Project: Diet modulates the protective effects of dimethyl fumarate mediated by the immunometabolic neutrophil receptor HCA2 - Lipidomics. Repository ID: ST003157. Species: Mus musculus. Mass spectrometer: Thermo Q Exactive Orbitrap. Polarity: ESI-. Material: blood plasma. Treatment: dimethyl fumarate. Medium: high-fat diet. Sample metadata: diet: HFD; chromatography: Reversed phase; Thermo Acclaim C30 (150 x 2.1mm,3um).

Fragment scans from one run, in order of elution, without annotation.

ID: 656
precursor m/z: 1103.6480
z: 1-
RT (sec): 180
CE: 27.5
112.9871 , 100
255.2331 , 18
91.9780 , 14
91.9727 , 10
884.0033 , 9
190.2421 , 7
120.1258 , 6
379.7399 , 6
540.2267 , 6
224.0717 , 6
117.8462 , 6
89.9313 , 6

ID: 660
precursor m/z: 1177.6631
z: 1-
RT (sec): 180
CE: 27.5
91.9752 , 100
112.9870 , 44
1150.6365 , 19
883.0942 , 19
769.8459 , 18
385.1064 , 17
423.9555 , 16

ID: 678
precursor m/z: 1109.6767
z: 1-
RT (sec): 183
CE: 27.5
480.3099 , 100
329.2485 , 82
255.2334 , 77
554.3251 , 75
91.9776 , 73
91.9715 , 28
285.2606 , 20
428.8972 , 13
224.0690 , 12

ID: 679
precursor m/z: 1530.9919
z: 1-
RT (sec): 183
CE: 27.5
480.3097 , 100
255.2332 , 79
224.0698 , 5

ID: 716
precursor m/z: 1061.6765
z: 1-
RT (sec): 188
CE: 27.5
281.2487 , 100
480.3097 , 66
255.2333 , 56
506.3256 , 52
91.9762 , 14
224.0700 , 9
281.2029 , 2
242.0801 , 2
480.3809 , 2

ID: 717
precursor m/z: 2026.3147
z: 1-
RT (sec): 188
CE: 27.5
480.3099 , 100
255.2333 , 49
224.0701 , 4
540.3306 , 3

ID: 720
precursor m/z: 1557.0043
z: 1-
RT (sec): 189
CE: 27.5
480.3101 , 100
255.2331 , 64
281.2488 , 55
506.3236 , 35
480.2454 , 8
1095.5514 , 5
1046.2100 , 5
869.6777 , 5
333.7916 , 5
205.3685 , 4
206.7151 , 4
223.9603 , 3

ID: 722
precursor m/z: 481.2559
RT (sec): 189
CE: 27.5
256.2369 , 100
255.2334 , 47
224.0699 , 10
225.0733 , 5

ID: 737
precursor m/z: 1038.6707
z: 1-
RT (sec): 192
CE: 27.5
91.9736 , 100
255.2342 , 83
481.3159 , 82
482.3172 , 61
256.2370 , 48
480.3096 , 38
483.3201 , 38
91.9798 , 21
257.2390 , 20
396.0507 , 16
472.2712 , 15
481.3730 , 15
105.9873 , 12
453.0938 , 12

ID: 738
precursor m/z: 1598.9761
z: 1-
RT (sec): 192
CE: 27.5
112.9866 , 100
480.3102 , 65
878.4950 , 42
1115.8346 , 39
1346.0111 , 39
1432.2161 , 37
887.7610 , 34
491.8583 , 33
413.6151 , 31
255.2332 , 28
386.3805 , 28
252.8176 , 28
256.6573 , 27
248.5883 , 24

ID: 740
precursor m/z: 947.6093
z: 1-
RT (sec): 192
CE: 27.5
255.2334 , 100
452.2792 , 52
91.9749 , 13
196.0387 , 8
869.9644 , 3
809.2805 , 2
460.7733 , 2
731.1158 , 2

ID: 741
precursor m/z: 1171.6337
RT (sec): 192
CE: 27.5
112.9871 , 100
91.9747 , 78
164.8913 , 25
224.1899 , 24
224.8985 , 23
